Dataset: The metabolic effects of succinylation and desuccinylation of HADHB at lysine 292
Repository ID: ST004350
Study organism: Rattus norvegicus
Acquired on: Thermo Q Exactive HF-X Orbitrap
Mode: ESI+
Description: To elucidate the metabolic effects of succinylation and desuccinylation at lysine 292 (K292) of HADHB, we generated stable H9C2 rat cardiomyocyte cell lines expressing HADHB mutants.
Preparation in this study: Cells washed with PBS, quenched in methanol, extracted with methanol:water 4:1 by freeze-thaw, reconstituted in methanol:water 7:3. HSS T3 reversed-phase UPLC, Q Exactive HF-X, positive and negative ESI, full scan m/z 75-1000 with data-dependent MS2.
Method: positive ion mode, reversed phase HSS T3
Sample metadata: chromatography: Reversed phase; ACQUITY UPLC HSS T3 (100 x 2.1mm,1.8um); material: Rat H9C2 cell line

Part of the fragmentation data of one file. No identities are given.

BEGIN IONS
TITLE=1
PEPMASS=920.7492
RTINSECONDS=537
517.951 87
524.272 100
769.358 87
END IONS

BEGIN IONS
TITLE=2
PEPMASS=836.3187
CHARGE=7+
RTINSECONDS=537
426.212 81
444.226 100
543.293 60
608.321 75
608.822 50
646.319 48
700.359 47
707.355 59
745.376 63
756.377 91
796.371 51
797.385 51
858.453 49
941.465 50
969.489 49
978.495 46
1107.493 49
1396.708 46
END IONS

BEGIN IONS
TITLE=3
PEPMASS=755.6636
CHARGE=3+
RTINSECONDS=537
166.062 40
169.061 42
169.134 69
171.114 36
173.128 100
186.087 38
186.124 73
195.088 34
197.127 58
201.126 40
226.119 36
231.125 59
235.118 62
237.137 42
240.136 43
285.134 42
301.033 34
444.230 33
END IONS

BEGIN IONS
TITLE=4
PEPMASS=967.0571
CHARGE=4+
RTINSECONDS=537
301.016 97
301.055 100
477.567 45
830.045 47
1566.691 59
END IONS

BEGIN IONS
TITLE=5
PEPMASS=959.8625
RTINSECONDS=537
626.115 100
740.096 98
END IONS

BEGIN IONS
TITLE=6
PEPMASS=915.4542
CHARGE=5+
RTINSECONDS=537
401.576 64
640.033 72
1012.511 85
1041.551 76
1161.839 80
1199.415 80
1617.209 88
1683.775 100
END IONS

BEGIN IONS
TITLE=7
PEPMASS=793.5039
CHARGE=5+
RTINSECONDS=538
272.127 46
273.117 72
274.126 77
283.140 53
284.120 57
285.130 68
324.145 79
342.151 72
358.172 77
373.189 65
426.212 82
444.228 100
543.297 57
608.306 63
745.379 67
756.375 47
858.453 46
924.427 47
END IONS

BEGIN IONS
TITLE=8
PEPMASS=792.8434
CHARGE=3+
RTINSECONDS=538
166.060 48
169.061 49
169.097 53
169.135 59
173.128 100
186.087 71
186.125 91
195.088 58
197.128 71
201.122 55
226.120 46
231.125 65
235.119 82
240.135 63
274.126 45
285.132 47
324.144 38
444.228 45
END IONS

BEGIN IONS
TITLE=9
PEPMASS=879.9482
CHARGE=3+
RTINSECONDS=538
186.086 85
186.124 99
195.088 47
197.128 96
201.125 40
218.115 37
231.124 91
235.117 100
237.135 40
240.135 65
254.150 48
257.139 40
266.123 39
274.124 37
285.134 51
301.022 38
324.146 39
342.161 41
END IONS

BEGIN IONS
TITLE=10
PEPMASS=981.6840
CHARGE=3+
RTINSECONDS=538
207.123 69
231.125 100
273.118 86
401.179 76
524.272 89
1335.321 82
2412.103 93
END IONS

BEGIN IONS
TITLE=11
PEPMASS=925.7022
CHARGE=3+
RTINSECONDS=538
191.207 28
195.112 36
197.129 37
226.119 34
235.118 47
237.135 29
240.135 63
301.027 100
441.240 27
850.490 28
1388.674 27
END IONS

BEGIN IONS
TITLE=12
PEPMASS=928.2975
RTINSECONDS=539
412.228 78
722.331 100
END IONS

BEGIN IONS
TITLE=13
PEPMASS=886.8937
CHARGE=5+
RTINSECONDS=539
309.156 78
311.167 72
337.188 89
358.172 82
382.212 70
444.220 91
543.293 72
583.288 73
608.307 76
756.376 93
797.386 80
869.439 85
890.710 75
941.465 81
1119.580 100
1203.573 76
1316.610 90
1333.646 87
END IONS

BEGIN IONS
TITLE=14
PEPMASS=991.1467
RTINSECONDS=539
426.214 83
444.232 99
543.293 42
608.323 40
706.346 36
707.112 38
731.122 44
731.377 44
745.380 60
755.892 71
756.130 71
756.378 100
780.895 46
781.153 46
781.412 58
781.668 36
823.359 36
858.453 43
END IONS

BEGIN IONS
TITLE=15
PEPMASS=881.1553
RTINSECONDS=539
426.214 75
444.229 100
501.298 44
520.249 45
535.224 43
543.301 56
608.323 70
608.819 44
694.326 43
707.354 48
745.377 72
755.893 48
756.137 63
756.400 70
796.361 46
797.380 51
813.410 45
858.461 77
END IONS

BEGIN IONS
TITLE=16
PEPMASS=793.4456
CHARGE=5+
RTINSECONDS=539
273.118 65
274.126 62
283.140 49
284.124 55
285.131 69
295.138 49
324.146 64
342.151 72
358.173 84
373.188 74
426.213 72
444.230 100
471.255 50
608.307 84
608.822 57
745.398 66
755.884 50
858.461 72
END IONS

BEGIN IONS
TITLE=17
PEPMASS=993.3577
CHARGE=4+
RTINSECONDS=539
273.118 100
274.124 75
283.140 67
284.124 72
285.134 96
301.016 62
301.055 60
302.152 50
324.146 72
342.154 63
373.190 55
396.222 48
444.230 83
712.329 51
756.376 52
760.389 71
813.382 61
1196.611 52
END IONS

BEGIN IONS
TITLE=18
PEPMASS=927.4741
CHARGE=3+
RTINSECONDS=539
197.129 51
207.267 38
240.135 48
272.847 36
301.011 79
301.050 100
324.146 42
562.550 37
570.687 32
630.664 39
889.627 37
END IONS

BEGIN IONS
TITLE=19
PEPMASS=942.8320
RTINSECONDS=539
698.314 81
723.354 70
748.400 93
832.386 84
910.437 100
938.434 70
END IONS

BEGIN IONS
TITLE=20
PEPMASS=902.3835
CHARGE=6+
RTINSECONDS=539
457.443 60
593.756 73
646.778 67
940.536 75
1107.256 71
1124.542 92
1206.627 89
1813.497 100
END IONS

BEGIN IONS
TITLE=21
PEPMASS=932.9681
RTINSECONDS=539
426.214 59
444.229 100
543.297 51
608.310 44
608.822 38
646.316 37
698.333 34
707.354 35
731.377 36
745.379 62
755.892 47
756.140 45
756.400 85
756.639 38
780.901 38
781.164 38
796.371 34
858.466 43
END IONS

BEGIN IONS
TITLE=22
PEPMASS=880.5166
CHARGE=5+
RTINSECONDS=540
324.147 66
342.152 58
358.174 76
373.189 73
426.215 75
444.229 100
471.255 50
501.281 42
543.300 58
608.310 81
646.307 55
707.355 45
745.383 81
755.889 68
756.132 54
756.397 67
796.371 50
858.461 68
END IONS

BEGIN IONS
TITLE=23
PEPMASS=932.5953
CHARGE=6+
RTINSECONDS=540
426.214 72
444.228 100
501.293 46
543.299 59
608.325 60
646.301 45
731.378 60
731.631 39
745.380 88
747.368 42
755.889 56
756.135 92
756.397 58
756.643 50
780.895 38
781.410 51
858.460 66
1220.560 41
END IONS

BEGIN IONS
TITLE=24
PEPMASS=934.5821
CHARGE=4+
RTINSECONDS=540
257.139 53
260.144 69
267.109 61
272.123 65
273.122 74
274.125 79
283.140 52
285.130 100
301.027 51
324.146 81
342.151 87
358.171 69
373.190 63
426.213 62
444.227 71
543.293 48
731.865 44
745.376 61
END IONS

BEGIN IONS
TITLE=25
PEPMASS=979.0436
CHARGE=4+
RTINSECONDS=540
271.109 40
274.129 46
301.050 100
326.489 48
362.838 41
485.610 44
486.969 43
616.260 55
823.385 46
966.870 43
1264.707 49
1275.738 61
1329.265 50
2853.153 56
END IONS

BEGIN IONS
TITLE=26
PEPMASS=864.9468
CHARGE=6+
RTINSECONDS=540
382.212 69
396.171 67
457.202 61
546.886 58
679.811 72
931.986 91
932.475 76
998.512 87
1224.460 63
1272.272 100
END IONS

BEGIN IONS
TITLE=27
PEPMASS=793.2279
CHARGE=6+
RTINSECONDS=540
342.153 74
358.172 90
373.188 74
426.209 69
444.227 100
471.255 54
528.277 49
543.301 73
601.297 52
608.309 72
646.319 49
700.359 55
745.398 55
756.398 51
858.464 72
924.427 50
1220.514 59
1286.617 50
END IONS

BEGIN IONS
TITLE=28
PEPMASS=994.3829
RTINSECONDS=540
543.293 100
724.357 99
END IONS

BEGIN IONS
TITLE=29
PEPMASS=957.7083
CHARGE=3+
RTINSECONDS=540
197.129 38
231.125 29
235.118 33
249.137 24
301.027 100
360.476 28
477.791 26
482.762 27
523.976 29
1115.449 28
1774.188 33
END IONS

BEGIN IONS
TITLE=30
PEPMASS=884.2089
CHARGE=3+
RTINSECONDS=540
186.088 70
186.125 84
195.088 55
195.115 35
197.128 100
201.125 54
212.140 33
226.119 31
231.125 53
235.118 53
237.135 42
240.135 48
249.099 33
254.150 33
283.140 34
284.124 31
324.146 31
444.230 37
END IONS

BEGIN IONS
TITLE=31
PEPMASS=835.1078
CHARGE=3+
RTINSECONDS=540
173.128 95
186.087 77
186.125 90
195.088 54
197.128 83
201.122 53
225.098 44
231.125 67
235.118 100
237.135 53
240.135 56
249.100 45
254.150 41
274.126 45
285.132 44
324.147 45
342.153 43
444.230 50
END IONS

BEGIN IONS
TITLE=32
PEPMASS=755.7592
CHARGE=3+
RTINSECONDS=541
166.060 32
169.061 35
169.134 69
171.114 36
173.128 100
186.087 54
186.125 72
195.088 42
195.112 34
197.128 57
201.125 32
231.124 52
235.118 74
237.135 32
240.135 40
285.134 37
301.027 44
444.230 36
END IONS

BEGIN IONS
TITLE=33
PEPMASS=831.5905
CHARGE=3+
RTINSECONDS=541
173.128 29
197.126 35
204.342 25
214.397 26
299.063 34
301.044 100
490.856 26
513.613 35
981.921 38
1188.828 30
1555.435 30
END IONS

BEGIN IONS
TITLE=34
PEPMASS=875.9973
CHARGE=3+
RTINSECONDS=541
186.122 63
195.112 46
197.129 41
226.119 52
229.702 36
235.118 56
251.852 34
254.150 43
267.109 36
301.022 100
313.073 35
342.154 44
697.581 38
851.369 41
1053.635 40
1737.853 46
END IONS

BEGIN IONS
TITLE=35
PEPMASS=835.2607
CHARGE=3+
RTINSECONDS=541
173.128 88
186.087 82
186.124 97
195.088 59
197.128 99
201.122 51
209.142 41
225.098 39
231.125 67
235.118 100
237.137 55
240.135 51
254.150 46
274.126 44
285.131 52
324.146 50
342.152 39
444.228 45
END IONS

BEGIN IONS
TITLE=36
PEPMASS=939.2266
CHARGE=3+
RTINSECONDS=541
195.088 42
197.129 92
201.125 51
207.126 36
209.141 57
217.108 36
218.115 42
231.125 56
235.118 100
237.135 53
240.135 45
249.099 35
254.151 56
301.027 67
341.184 35
342.154 51
444.230 54
1444.581 35
END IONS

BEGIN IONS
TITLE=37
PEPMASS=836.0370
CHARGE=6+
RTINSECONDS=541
358.171 82
366.140 46
373.189 76
426.214 55
444.229 100
471.260 47
528.277 46
543.296 68
601.297 46
608.306 70
700.359 45
745.378 64
756.379 75
796.390 45
797.378 54
858.460 57
924.427 45
993.453 44
END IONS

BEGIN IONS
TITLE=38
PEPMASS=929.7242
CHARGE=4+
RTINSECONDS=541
301.027 100
399.331 34
495.441 33
529.152 34
894.001 37
1012.476 43
3350.156 45
3352.447 39
3560.212 42
END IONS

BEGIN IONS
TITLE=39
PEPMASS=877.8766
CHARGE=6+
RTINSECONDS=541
907.525 76
1222.668 78
3966.413 100
END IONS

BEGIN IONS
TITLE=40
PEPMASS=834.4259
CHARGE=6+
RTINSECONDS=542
342.152 76
358.171 68
365.187 39
373.188 75
426.214 62
444.230 100
501.281 49
543.296 58
608.309 60
646.319 42
707.355 36
745.381 63
756.132 58
756.375 44
796.371 50
858.459 70
941.465 36
1286.667 45
END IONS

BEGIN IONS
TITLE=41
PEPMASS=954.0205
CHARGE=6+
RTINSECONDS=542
746.886 68
1140.209 69
1191.208 80
1193.551 100
1194.259 84
1353.257 70
END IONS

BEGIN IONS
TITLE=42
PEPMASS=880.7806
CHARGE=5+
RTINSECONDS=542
324.147 63
342.151 67
358.170 68
373.190 58
426.211 64
444.229 100
501.293 41
520.249 42
543.298 53
608.321 79
707.355 44
731.122 40
731.374 55
745.374 59
756.132 49
756.380 67
797.385 41
858.461 71
END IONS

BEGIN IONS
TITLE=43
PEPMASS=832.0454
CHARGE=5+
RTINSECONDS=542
294.166 40
299.064 61
301.016 51
301.050 67
355.071 100
375.655 35
751.067 39
963.586 39
1322.527 43
END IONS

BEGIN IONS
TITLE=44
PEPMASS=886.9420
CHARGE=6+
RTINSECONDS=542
444.230 71
455.225 72
513.776 75
522.294 68
608.307 69
646.302 82
657.305 80
684.343 91
755.349 82
780.895 86
897.426 95
1107.216 99
1392.236 100
2065.843 85
END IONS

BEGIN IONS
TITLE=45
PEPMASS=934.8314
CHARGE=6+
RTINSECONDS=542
426.213 68
444.230 100
535.227 63
583.273 51
611.281 55
735.364 53
741.373 56
745.376 70
747.368 78
748.884 56
756.398 47
780.895 53
796.420 60
858.454 51
1136.539 56
1163.541 50
1252.627 62
1311.190 47
END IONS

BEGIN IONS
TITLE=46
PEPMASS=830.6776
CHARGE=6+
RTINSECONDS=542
418.921 70
897.512 92
1547.889 100
END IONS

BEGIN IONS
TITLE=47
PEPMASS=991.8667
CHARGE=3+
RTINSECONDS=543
209.142 55
218.115 48
225.100 48
231.125 75
235.118 100
237.137 54
240.135 53
249.099 46
254.150 65
257.139 43
260.144 50
273.118 42
274.125 74
285.131 51
324.147 54
342.154 51
426.214 54
444.230 54
END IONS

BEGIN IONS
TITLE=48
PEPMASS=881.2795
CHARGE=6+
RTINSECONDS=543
373.187 67
426.213 67
444.228 100
520.249 37
543.296 55
608.325 60
608.818 42
646.303 42
673.331 37
707.354 37
731.634 45
745.377 68
756.138 50
756.376 79
785.412 42
796.390 41
858.460 66
924.420 42
END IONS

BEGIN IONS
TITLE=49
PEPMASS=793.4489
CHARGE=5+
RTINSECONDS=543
273.123 53
274.124 59
285.129 67
301.022 44
301.151 50
324.146 48
342.154 48
358.172 100
373.190 58
426.215 66
444.227 82
520.249 47
608.307 52
731.377 46
745.398 48
756.375 56
858.454 51
1220.560 46
END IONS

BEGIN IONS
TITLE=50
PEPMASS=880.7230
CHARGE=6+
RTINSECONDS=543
373.191 57
426.212 46
444.228 100
520.249 38
543.296 57
608.308 62
731.377 38
731.632 43
745.381 71
755.884 40
756.135 53
756.375 48
780.895 36
813.407 45
858.458 71
924.427 37
1041.515 35
1283.601 36
END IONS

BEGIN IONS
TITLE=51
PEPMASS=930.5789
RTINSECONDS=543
450.384 100
756.130 98
925.726 97
END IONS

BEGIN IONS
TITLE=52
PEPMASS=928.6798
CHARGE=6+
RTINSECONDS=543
492.026 93
2435.416 100
END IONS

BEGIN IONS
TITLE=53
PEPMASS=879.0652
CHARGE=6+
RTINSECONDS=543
411.160 89
521.666 96
727.970 100
END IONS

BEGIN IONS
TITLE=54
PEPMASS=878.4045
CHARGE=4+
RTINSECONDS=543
301.033 100
315.628 34
1239.594 38
END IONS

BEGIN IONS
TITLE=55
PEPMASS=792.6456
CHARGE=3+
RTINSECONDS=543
166.062 46
169.061 50
169.097 51
169.134 74
171.114 46
173.128 100
186.087 67
186.125 99
195.088 53
197.129 76
201.126 58
225.097 44
226.119 51
231.125 70
235.118 88
240.136 68
254.150 43
301.033 52
END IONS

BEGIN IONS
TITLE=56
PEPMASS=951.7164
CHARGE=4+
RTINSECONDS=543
301.044 100
362.668 38
528.851 29
552.600 30
2461.165 34
3732.465 39
END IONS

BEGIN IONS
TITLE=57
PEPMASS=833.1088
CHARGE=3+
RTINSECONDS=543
186.087 44
186.125 78
195.088 49
197.131 59
201.125 42
225.043 41
235.122 77
299.063 77
301.055 100
355.071 59
408.790 40
411.232 42
541.719 53
736.843 45
1097.043 48
1356.898 45
1650.672 47
END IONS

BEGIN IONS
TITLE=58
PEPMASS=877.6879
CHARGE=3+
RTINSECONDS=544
289.743 26
301.050 100
1109.355 29
END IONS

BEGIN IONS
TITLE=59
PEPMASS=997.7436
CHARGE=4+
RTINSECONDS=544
273.016 29
273.118 26
278.208 25
301.011 37
301.044 100
424.414 27
444.230 45
655.320 32
731.887 35
1191.606 32
1336.789 30
1344.218 30
1395.084 37
1716.127 30
END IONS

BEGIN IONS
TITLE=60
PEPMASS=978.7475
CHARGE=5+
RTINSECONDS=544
341.625 61
1039.569 75
1167.086 72
1307.427 100
1481.218 97
END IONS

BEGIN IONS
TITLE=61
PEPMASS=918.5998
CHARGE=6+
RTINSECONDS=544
604.412 62
687.409 63
1082.829 68
1098.527 65
1234.969 77
1381.701 100
END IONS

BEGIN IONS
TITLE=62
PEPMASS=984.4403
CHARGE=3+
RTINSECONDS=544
278.039 27
301.039 100
325.434 26
331.317 26
448.268 27
484.349 29
542.532 30
757.113 27
780.661 31
867.269 28
876.416 29
946.478 27
1318.972 28
1802.110 31
1837.527 29
2361.780 27
2452.667 27
2757.467 26
END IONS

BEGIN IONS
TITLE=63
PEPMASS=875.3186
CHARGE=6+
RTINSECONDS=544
494.755 74
673.876 69
1095.874 75
1478.773 73
2671.845 100
END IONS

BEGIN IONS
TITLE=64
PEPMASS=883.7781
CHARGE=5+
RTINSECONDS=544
324.146 100
342.154 93
358.172 78
373.190 75
426.213 61
486.277 60
493.741 59
543.306 75
608.307 62
608.822 64
762.373 60
774.377 67
1007.480 67
1133.543 75
1220.560 79
1253.007 74
1291.586 84
2853.644 70
END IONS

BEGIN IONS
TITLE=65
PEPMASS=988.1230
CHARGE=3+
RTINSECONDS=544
301.044 100
645.438 31
994.931 34
1444.523 36
1758.093 37
END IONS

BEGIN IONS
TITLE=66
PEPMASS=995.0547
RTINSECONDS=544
968.485 100
END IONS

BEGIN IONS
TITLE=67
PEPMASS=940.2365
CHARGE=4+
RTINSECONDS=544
260.148 46
301.016 100
301.055 88
393.225 49
820.375 50
824.578 50
1208.429 60
1828.177 55
END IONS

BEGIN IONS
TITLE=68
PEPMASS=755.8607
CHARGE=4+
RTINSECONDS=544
207.123 45
209.092 40
225.101 42
226.119 41
227.104 48
231.125 66
235.118 100
237.135 49
240.135 85
251.150 45
254.151 48
284.124 43
285.134 64
301.055 76
426.222 50
444.230 50
700.359 41
745.376 41
END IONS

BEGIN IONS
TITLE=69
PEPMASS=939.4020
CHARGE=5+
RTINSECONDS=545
342.154 82
587.148 65
674.345 70
745.376 72
1035.515 82
1046.512 83
1400.526 100
END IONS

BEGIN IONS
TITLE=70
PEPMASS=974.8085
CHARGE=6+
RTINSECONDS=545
708.771 90
741.850 93
786.737 82
1056.357 88
1647.509 80
2516.611 89
2534.733 100
4778.626 97
END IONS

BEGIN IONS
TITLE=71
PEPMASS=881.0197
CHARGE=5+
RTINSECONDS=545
324.146 51
342.154 53
358.172 50
373.190 54
426.212 68
444.229 100
520.249 41
543.293 48
608.323 57
745.373 85
756.152 48
756.378 61
781.410 37
797.385 37
813.382 37
840.436 39
858.462 65
859.453 42
END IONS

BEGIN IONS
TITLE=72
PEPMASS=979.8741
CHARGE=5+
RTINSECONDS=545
533.265 77
549.062 78
672.694 70
1214.540 100
END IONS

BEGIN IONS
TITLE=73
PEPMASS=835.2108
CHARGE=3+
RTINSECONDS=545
173.128 99
186.087 87
186.125 96
195.088 58
197.128 100
201.125 54
225.099 40
231.125 74
235.117 92
237.136 53
240.133 59
249.098 49
254.150 52
274.124 51
285.131 48
324.148 44
342.151 44
444.228 43
END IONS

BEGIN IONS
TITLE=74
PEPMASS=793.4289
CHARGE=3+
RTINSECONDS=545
169.061 60
169.097 43
169.135 65
171.114 42
173.128 100
186.087 56
186.125 88
197.129 71
201.121 48
231.125 73
235.118 86
237.135 46
240.135 62
254.150 46
274.124 36
285.134 48
324.146 41
444.229 48
END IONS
